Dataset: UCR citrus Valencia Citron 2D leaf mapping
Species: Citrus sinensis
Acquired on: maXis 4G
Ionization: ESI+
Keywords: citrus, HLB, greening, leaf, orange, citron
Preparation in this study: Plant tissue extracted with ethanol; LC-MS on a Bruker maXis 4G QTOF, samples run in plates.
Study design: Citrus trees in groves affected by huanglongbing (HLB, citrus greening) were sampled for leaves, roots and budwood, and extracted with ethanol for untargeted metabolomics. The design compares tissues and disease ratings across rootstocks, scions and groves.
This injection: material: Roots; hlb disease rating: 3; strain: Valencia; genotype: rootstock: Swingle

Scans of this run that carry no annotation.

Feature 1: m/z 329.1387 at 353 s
[85.063|0.25 93.067|0.07 112.120|0.06 149.059|0.09 159.050|0.07 175.034|0.12 195.814|0.07 203.030|0.08 211.073|0.06 217.084|0.08 221.918|0.07 227.068|0.86 228.072|0.09 232.931|0.07 245.080|1.00 246.083|0.07 263.903|0.10 271.096|0.06 280.111|0.06 281.914|0.09 288.156|0.06 289.909|0.06 290.910|0.05 294.945|0.06 297.096|0.11 305.031|0.06 327.154|0.20 329.140|0.81]

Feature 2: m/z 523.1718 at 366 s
[265.082|1.00 266.086|0.15 267.087|0.02 270.070|0.01 281.078|0.19 282.080|0.03 283.104|0.01 288.084|0.02 296.076|0.02 297.086|0.01 299.088|0.04 300.087|0.02 391.082|0.01 399.105|0.03 401.112|0.01 507.503|0.02 521.152|0.02]

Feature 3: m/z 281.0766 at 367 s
[135.077|0.03 149.008|0.02 167.076|0.01 187.981|0.02 203.102|0.02 215.103|0.01 223.215|0.03 229.195|0.02 233.894|0.02 235.130|0.01 239.025|0.02 243.031|0.02 243.094|0.02 247.099|0.02 248.829|0.02 257.987|0.02 269.906|0.02 277.004|0.01 279.078|0.02 281.079|1.00]

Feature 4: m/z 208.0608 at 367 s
[84.958|0.12 106.991|0.19 125.972|0.11 127.926|0.09 128.952|0.11 130.015|0.10 136.047|0.11 148.014|0.07 155.085|0.09 158.032|0.12 162.008|0.13 167.037|0.17 170.028|0.13 173.017|0.10 174.990|0.08 176.039|1.00 176.976|0.09 184.930|0.10 184.971|0.30 185.046|0.73 185.967|0.09 194.054|0.22 197.057|0.09 199.062|0.22 202.983|0.13 204.975|0.15 205.032|0.09 208.061|0.44]

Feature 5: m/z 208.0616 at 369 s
[84.958|0.14 125.986|0.24 129.029|0.12 133.061|0.08 135.081|0.10 144.000|0.28 155.060|0.14 155.163|0.13 157.973|0.13 158.033|0.13 162.006|0.21 166.953|0.09 167.012|0.14 171.081|0.09 176.043|1.00 184.960|0.09 185.046|0.68 186.965|0.12 194.047|0.13 199.056|0.15 202.023|0.12 202.096|0.09 202.981|0.11]

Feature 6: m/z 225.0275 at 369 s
[97.023|0.06 126.008|0.06 128.063|0.07 137.084|0.06 141.012|1.00 141.956|0.08 161.975|0.07 163.979|0.11 176.934|0.06 179.110|0.06 185.966|0.05 201.069|0.06 201.938|0.07 202.012|0.57 202.977|0.06 203.010|0.16 206.974|0.06 211.016|0.62 212.016|0.46 214.023|0.36 215.019|0.20 216.018|0.06 217.021|0.08 217.972|0.06 218.965|0.07 222.007|0.14 223.025|0.27 225.026|0.33]

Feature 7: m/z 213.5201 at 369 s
[90.032|0.06 117.995|0.07 125.986|0.11 126.009|0.06 128.006|0.07 130.936|0.06 138.033|0.15 140.026|0.05 141.012|1.00 142.023|0.07 142.985|0.07 143.999|0.05 167.036|0.13 173.965|0.12 183.082|0.05 185.018|0.06 190.056|0.08 193.017|0.09 195.132|0.08 198.116|0.07 200.043|0.05 202.012|0.67 202.062|0.12 202.143|0.13 203.009|0.08 211.017|0.99 212.018|0.23]

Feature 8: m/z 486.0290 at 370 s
[126.008|0.07 138.033|0.06 140.029|0.22 141.015|0.26 154.005|0.07 158.033|0.06 186.022|0.08 195.024|1.00 197.023|0.10 213.999|0.28 232.009|0.25 250.017|0.25 259.159|0.08 260.089|0.06 263.019|0.09 263.758|0.09 272.024|0.15 339.018|0.85 339.986|0.10 340.016|0.34 341.020|0.11 342.026|0.06 343.013|0.08 348.023|0.96 349.020|0.44 413.031|0.08 428.846|0.06 486.028|0.98]

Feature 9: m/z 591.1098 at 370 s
[75.004|0.03 85.029|0.03 195.026|0.13 205.953|0.03 219.008|0.03 229.084|0.03 252.008|0.04 271.906|0.03 278.120|0.03 281.091|0.03 299.093|0.03 306.894|0.03 333.020|1.00 334.024|0.10 335.015|0.18 336.023|0.05 337.099|0.06 341.968|0.04 351.035|0.04 386.846|0.04 403.077|0.03 430.350|0.03 456.815|0.03 460.063|0.12 460.690|0.03 467.066|0.04 517.034|0.03 549.279|0.04]

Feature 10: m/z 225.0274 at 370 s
[123.098|0.12 128.006|0.12 141.013|1.00 142.016|0.17 147.037|0.09 160.905|0.09 163.896|0.10 165.991|0.08 173.172|0.10 176.187|0.09 179.026|0.10 181.982|0.13 182.976|0.09 184.965|0.10 193.011|0.11 200.952|0.08 202.011|0.71 202.982|0.08 204.015|0.09 211.015|0.71 212.014|0.22 214.022|0.33 215.025|0.09 215.069|0.10 222.010|0.15 222.966|0.10 223.027|0.25 225.025|0.20]

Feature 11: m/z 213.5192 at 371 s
[84.958|0.21 90.037|0.12 99.982|0.09 124.036|0.10 126.982|0.10 133.979|0.11 135.022|0.24 138.033|0.08 140.981|0.08 141.014|1.00 142.019|0.08 142.980|0.12 143.995|0.72 148.006|0.11 154.001|0.12 161.034|0.19 162.009|0.15 164.137|0.08 164.957|0.09 166.019|0.09 170.041|0.13 175.092|0.16 181.038|0.11 190.003|0.14 202.011|0.59 202.046|0.10 210.991|0.14 211.017|0.64]

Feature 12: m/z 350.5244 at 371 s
[138.032|0.11 140.029|0.46 147.117|0.09 154.981|0.09 175.145|0.10 185.999|0.12 186.017|0.10 195.023|0.48 213.995|0.08 215.972|0.08 265.861|0.08 270.961|0.10 273.021|0.08 290.933|0.14 294.064|0.09 297.832|0.09 308.382|0.08 316.900|0.14 320.901|0.11 321.037|0.10 322.735|0.09 338.909|0.16 339.018|1.00 339.247|0.11 340.010|0.19 341.006|0.11 341.888|0.09 348.025|0.79]

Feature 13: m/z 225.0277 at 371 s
[109.103|0.11 123.108|0.13 126.009|0.09 131.976|0.16 133.950|0.11 141.015|0.31 148.005|0.10 153.997|0.10 154.911|0.12 155.013|0.10 158.959|0.15 159.935|0.15 159.970|0.43 162.004|0.10 165.966|0.12 172.964|0.14 182.982|0.15 184.963|0.32 185.025|0.13 192.991|0.10 201.072|0.16 201.990|0.23 202.015|0.22 211.017|1.00 212.015|0.11 222.951|0.15 222.996|0.11 225.027|0.11]

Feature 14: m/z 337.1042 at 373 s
[131.084|0.05 139.077|0.06 149.096|0.05 211.941|0.05 217.118|0.06 217.161|0.09 223.011|0.06 229.064|0.06 247.088|0.05 253.980|0.05 258.033|0.06 258.890|0.05 263.915|0.06 265.259|0.07 285.065|0.06 290.903|0.07 291.112|0.08 294.243|0.04 294.915|0.07 308.918|0.05 309.906|0.04 312.925|0.16 313.931|0.07 317.253|0.06 317.911|0.11 335.024|0.06 335.211|0.09 337.103|1.00]

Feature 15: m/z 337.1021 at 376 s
[95.086|0.08 129.023|0.16 175.148|0.22 176.964|0.08 177.040|0.06 251.911|0.14 259.084|0.15 269.926|0.15 273.046|0.08 274.883|0.12 276.020|0.09 276.933|0.08 292.889|0.07 294.929|0.10 295.912|0.09 296.892|0.15 300.259|0.09 305.144|0.09 306.061|0.11 308.906|0.14 310.915|0.16 312.927|0.10 335.209|0.05 337.107|1.00]

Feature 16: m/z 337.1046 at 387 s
[76.099|0.07 119.065|0.06 121.029|0.04 145.103|0.06 147.051|0.07 173.983|0.04 233.038|0.06 277.913|0.04 281.085|0.05 285.053|0.05 288.188|0.06 290.896|0.05 294.922|0.09 296.903|0.06 301.072|0.03 303.996|0.05 308.900|0.07 310.898|0.03 312.925|0.15 312.988|0.03 313.850|0.04 326.362|0.06 326.911|0.03 328.920|0.04 331.070|0.04 335.220|0.04 337.105|1.00]

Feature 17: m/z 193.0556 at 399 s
[110.972|0.06 129.070|0.07 135.048|0.07 146.022|0.09 152.029|0.25 154.011|0.13 160.040|0.11 161.039|0.25 167.989|0.06 169.059|0.05 170.046|0.08 175.804|0.08 178.056|1.00 179.047|0.17 184.038|0.08 187.029|0.11 187.060|0.23 189.990|0.08 190.064|0.16 191.063|0.10]

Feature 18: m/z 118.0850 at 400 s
[76.926|0.13 118.087|1.00]

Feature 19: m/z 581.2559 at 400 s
[169.080|0.01 187.094|0.02 209.076|0.02 227.122|0.01 292.783|0.01 303.914|0.01 307.098|0.01 332.052|0.01 335.205|0.04 337.101|0.07 338.109|0.05 340.356|0.01 345.966|0.01 348.018|0.02 355.132|0.04 370.887|0.02 376.768|0.01 434.963|0.01 435.205|0.01 435.954|0.01 478.763|0.01 528.922|0.01 539.186|0.01 552.939|0.01 561.259|0.01 562.191|0.01 579.180|0.01 581.255|1.00]

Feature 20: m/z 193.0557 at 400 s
[133.042|0.11 134.088|0.08 135.040|0.12 135.897|0.20 138.088|0.12 139.050|0.11 151.087|0.07 152.029|0.32 168.980|0.12 169.045|0.07 170.040|0.37 171.999|0.05 177.086|0.10 178.056|1.00 179.038|0.10 181.117|0.10 187.060|0.40 189.771|0.05 190.068|0.19]

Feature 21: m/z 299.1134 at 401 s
[80.008|0.06 88.043|0.06 129.054|0.14 135.115|0.09 139.075|0.08 169.006|0.07 187.100|0.06 187.147|0.12 193.001|0.08 194.846|0.07 194.948|0.07 203.021|0.13 207.210|0.09 221.033|0.19 229.092|0.07 230.926|0.09 232.929|0.09 238.096|0.09 245.123|0.06 249.944|0.15 253.928|0.14 261.065|0.14 261.928|0.07 276.935|0.08 295.126|0.08 296.885|0.08 297.137|0.11 299.115|1.00]

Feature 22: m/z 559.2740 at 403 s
[95.048|0.30 111.040|0.17 115.031|0.15 143.080|0.12 187.092|0.32 209.131|0.12 221.117|0.15 246.117|0.14 246.973|0.13 324.927|0.13 329.070|0.12 333.171|0.14 339.191|0.13 353.174|0.23 355.164|0.15 367.208|0.12 368.841|0.17 370.906|0.12 387.317|0.12 396.153|0.14 459.808|0.19 473.038|0.13 497.907|0.12 516.919|0.15 537.895|0.12 540.998|0.16 557.279|0.26 559.279|1.00]

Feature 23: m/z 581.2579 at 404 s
[88.123|0.09 182.833|0.08 227.128|0.09 249.106|0.07 273.953|0.08 325.261|0.07 330.905|0.06 345.323|0.08 349.050|0.07 349.863|0.08 368.110|0.06 376.816|0.06 381.338|0.07 395.174|0.15 426.836|0.14 438.839|0.06 456.480|0.07 464.814|0.10 516.452|0.08 519.198|0.07 526.313|0.08 546.313|0.11 548.776|0.07 552.054|0.07 558.061|0.08 561.020|0.09 579.259|0.21 581.253|1.00]

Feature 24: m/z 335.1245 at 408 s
[119.087|0.11 121.102|0.15 150.032|0.11 151.098|0.24 194.879|0.09 201.161|0.10 207.009|0.15 229.088|0.22 236.167|0.13 252.900|0.15 255.042|0.12 289.998|0.09 291.919|0.16 292.272|0.13 297.963|0.24 298.089|0.16 302.081|0.16 303.021|0.11 303.055|0.13 309.057|0.15 309.885|0.14 309.906|0.18 314.100|0.18 330.946|0.15 331.009|0.12 333.162|0.11 333.210|0.23 335.127|1.00]

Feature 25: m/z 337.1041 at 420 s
[201.037|0.04 201.119|0.05 203.175|0.03 212.955|0.06 218.936|0.05 219.174|0.05 221.180|0.05 225.920|0.07 251.032|0.03 275.877|0.07 289.012|0.04 290.896|0.05 294.916|0.04 296.918|0.05 299.081|0.07 304.060|0.06 310.106|0.06 310.866|0.03 312.120|0.04 312.929|0.10 314.872|0.04 317.023|0.04 317.933|0.06 331.220|0.03 332.397|0.03 335.119|0.04 335.174|0.06 337.100|1.00]

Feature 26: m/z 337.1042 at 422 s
[199.145|0.11 213.117|0.11 222.887|0.11 229.087|0.11 239.928|0.16 260.051|0.09 263.801|0.09 266.889|0.12 269.919|0.16 276.126|0.08 276.907|0.11 283.126|0.10 289.104|0.12 290.899|0.09 292.108|0.09 294.907|0.08 304.924|0.13 308.910|0.13 310.386|0.12 314.925|0.07 316.022|0.11 317.928|0.23 324.168|0.21 330.889|0.05 332.934|0.07 334.227|0.11 335.126|0.25 337.102|1.00]

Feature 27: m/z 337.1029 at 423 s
[136.004|0.08 173.049|0.06 184.894|0.08 210.065|0.07 228.956|0.07 230.938|0.05 255.876|0.09 258.089|0.17 272.884|0.08 276.906|0.09 290.901|0.09 292.957|0.08 294.915|0.06 297.242|0.08 305.086|0.06 309.903|0.07 327.896|0.11 330.823|0.05 330.918|0.05 333.007|0.08 333.086|0.10 334.155|0.13 335.121|0.19 335.221|0.06 337.105|1.00]

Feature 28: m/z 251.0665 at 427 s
[133.966|0.11 140.920|0.16 141.016|0.16 148.066|0.08 163.069|0.16 178.077|0.10 200.946|0.21 209.954|0.12 217.963|0.15 219.937|0.17 226.954|0.08 228.948|0.05 239.928|0.14 241.079|0.24 241.924|0.07 251.069|1.00]

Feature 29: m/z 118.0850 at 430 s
[76.037|0.07 78.980|0.03 88.025|0.08 118.086|1.00]

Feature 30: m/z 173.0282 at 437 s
[102.972|0.14 122.014|0.14 129.070|0.14 131.995|0.07 143.033|0.13 144.993|0.11 149.932|0.08 150.012|1.00 151.943|0.10 156.097|0.15]

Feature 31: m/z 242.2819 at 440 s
[93.070|0.06 116.990|0.08 146.013|0.07 159.031|0.05 165.125|0.05 167.092|0.08 175.039|0.06 187.037|0.06 189.055|0.26 201.051|0.14 201.067|0.13 218.006|0.04 218.074|0.05 219.145|0.06 223.208|0.03 234.862|0.07 234.938|0.06 236.037|0.08 242.286|1.00]

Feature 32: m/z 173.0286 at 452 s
[104.009|0.08 122.016|0.14 130.035|0.10 131.925|0.06 132.005|0.07 132.154|0.07 149.941|0.09 150.014|1.00 150.894|0.05 159.066|0.08 161.036|0.11 169.113|0.11]

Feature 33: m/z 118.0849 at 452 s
[105.521|0.08 115.502|0.11 115.545|0.09 118.086|1.00]

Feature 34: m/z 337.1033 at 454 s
[80.949|0.17 152.946|0.11 166.037|0.13 174.918|0.07 231.212|0.07 242.908|0.07 248.173|0.08 276.920|0.08 283.111|0.08 290.887|0.09 303.062|0.14 306.851|0.06 314.925|0.07 316.883|0.11 337.106|1.00]

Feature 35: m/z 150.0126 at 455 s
[86.989|0.11 110.070|0.13 128.019|0.11 132.003|0.07 150.010|1.00]

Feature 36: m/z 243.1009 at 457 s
[85.100|0.26 131.048|0.20 162.955|0.13 173.056|0.22 185.052|0.13 187.040|0.38 189.054|0.36 200.876|0.11 200.940|0.19 201.058|0.15 203.064|0.12 210.061|0.13 213.017|0.10 214.062|0.11 219.067|0.12 222.942|0.18 224.106|0.15 225.151|0.15 226.149|0.15 229.039|0.11 236.955|0.16 238.953|0.11 243.104|1.00]

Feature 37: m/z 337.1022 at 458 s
[193.994|0.09 203.037|0.07 226.889|0.15 248.935|0.10 250.896|0.14 265.115|0.06 267.042|0.13 275.205|0.08 276.902|0.08 282.879|0.06 290.892|0.09 294.898|0.07 294.920|0.11 297.027|0.08 297.900|0.12 306.900|0.12 308.897|0.11 309.073|0.07 310.900|0.11 310.946|0.11 315.193|0.11 318.897|0.13 325.893|0.08 330.908|0.08 334.878|0.07 335.038|0.11 335.215|0.18 337.104|1.00]

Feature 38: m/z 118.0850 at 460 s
[78.934|0.06 85.003|0.07 108.016|0.08 118.084|1.00]

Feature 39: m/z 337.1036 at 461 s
[143.077|0.11 155.089|0.07 203.014|0.07 203.182|0.07 229.999|0.07 252.912|0.06 269.924|0.18 270.311|0.10 282.055|0.07 291.907|0.14 294.242|0.05 294.922|0.08 297.916|0.07 299.208|0.06 307.894|0.09 308.909|0.09 309.902|0.10 310.885|0.16 312.847|0.09 315.885|0.07 316.893|0.13 326.907|0.07 332.847|0.08 333.050|0.09 333.887|0.08 335.200|0.14 337.103|1.00]

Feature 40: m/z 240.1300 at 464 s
[105.066|0.11 118.920|0.14 136.927|0.24 136.982|0.07 154.940|0.44 158.046|0.09 161.999|0.20 164.086|0.11 172.951|1.00 177.938|0.14 190.961|0.77 195.942|0.14 195.963|0.14 197.003|0.12 208.973|0.15 213.049|0.14 213.978|0.35 215.058|0.10 221.940|0.23]

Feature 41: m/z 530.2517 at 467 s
[131.047|0.22 147.050|0.06 159.041|0.09 159.082|0.05 160.047|0.04 177.054|0.06 189.054|1.00 190.053|0.06 203.069|0.43 229.088|0.05 230.096|0.07 255.102|0.11 262.084|0.05 269.090|0.04 269.116|0.11 281.119|0.05 283.135|0.28 347.339|0.04 377.095|0.06 378.438|0.05 391.836|0.04 406.916|0.05 440.196|0.05 442.196|0.05 483.312|0.05 485.194|0.89 486.194|0.33 487.200|0.12]

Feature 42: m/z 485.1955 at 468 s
[128.059|0.02 131.049|0.10 136.930|0.02 154.942|0.03 159.044|0.03 175.039|0.03 189.053|1.00 190.058|0.09 191.072|0.04 199.039|0.03 203.070|0.23 204.072|0.03 215.068|0.04 217.081|0.04 218.956|0.03 229.083|0.08 255.098|0.14 269.117|0.09 283.134|0.19 284.131|0.04 309.146|0.04 331.088|0.02 363.088|0.05 377.101|0.04 378.103|0.02 415.214|0.03 443.208|0.04 485.197|0.69]

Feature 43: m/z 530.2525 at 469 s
[131.049|0.10 152.999|0.08 154.927|0.05 159.043|0.05 189.020|0.07 189.053|1.00 190.054|0.11 203.070|0.23 229.085|0.17 230.088|0.05 250.949|0.06 255.094|0.13 269.110|0.05 283.134|0.39 284.107|0.06 310.147|0.08 361.885|0.06 377.099|0.08 426.504|0.06 430.102|0.06 485.197|0.77 486.163|0.10 486.199|0.37 506.819|0.06 508.059|0.06 513.618|0.06 527.166|0.08 530.253|0.20]

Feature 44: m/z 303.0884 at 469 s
[131.087|0.07 172.906|0.07 172.944|0.05 181.066|0.07 182.065|0.06 189.049|0.08 225.086|0.05 234.011|0.09 235.058|0.10 236.061|0.07 238.885|0.06 257.066|0.09 259.973|0.07 262.906|0.07 264.072|0.07 271.080|1.00 271.287|0.08 271.919|0.06 273.042|0.06 274.989|0.07 278.928|0.14 279.102|0.06 280.085|0.32 280.911|0.05 281.046|0.07 281.071|0.07 289.088|0.26 301.139|0.06]

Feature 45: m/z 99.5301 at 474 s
[87.004|1.00 88.022|0.47 97.006|0.37 97.030|0.87]

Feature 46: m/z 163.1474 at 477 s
[74.927|0.08 81.068|0.14 95.019|0.10 97.970|0.04 107.080|0.05 108.085|0.09 121.076|0.06 131.997|0.09 135.114|0.08 155.096|0.16 160.035|0.08 163.145|1.00]

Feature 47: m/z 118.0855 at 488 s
[94.944|0.04 118.085|1.00]

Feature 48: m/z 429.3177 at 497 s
[177.109|0.06 212.980|0.05 234.898|0.06 275.032|0.08 310.911|0.06 312.870|0.07 323.383|0.06 329.875|0.07 338.309|0.08 347.866|0.06 348.847|0.08 352.831|0.09 356.875|0.06 357.218|0.09 358.788|0.07 359.874|0.10 360.795|0.06 364.137|0.06 367.374|0.09 372.210|0.07 376.858|0.08 377.130|0.06 385.869|0.06 389.771|0.05 394.907|0.09 399.353|0.08 402.229|0.10 429.316|1.00]

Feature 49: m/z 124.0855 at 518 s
[84.958|0.22 106.004|0.06 124.085|1.00]

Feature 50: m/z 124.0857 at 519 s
[120.981|0.05 124.087|1.00]

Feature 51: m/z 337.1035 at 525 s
[203.996|0.11 216.946|0.07 217.117|0.07 230.996|0.06 270.945|0.13 272.888|0.08 275.137|0.06 275.301|0.13 276.928|0.11 289.994|0.07 290.933|0.08 294.901|0.12 294.924|0.16 301.030|0.08 303.903|0.18 304.940|0.18 307.908|0.12 308.894|0.19 313.932|0.08 319.836|0.07 319.906|0.16 322.698|0.14 329.942|0.08 330.847|0.10 337.103|1.00]
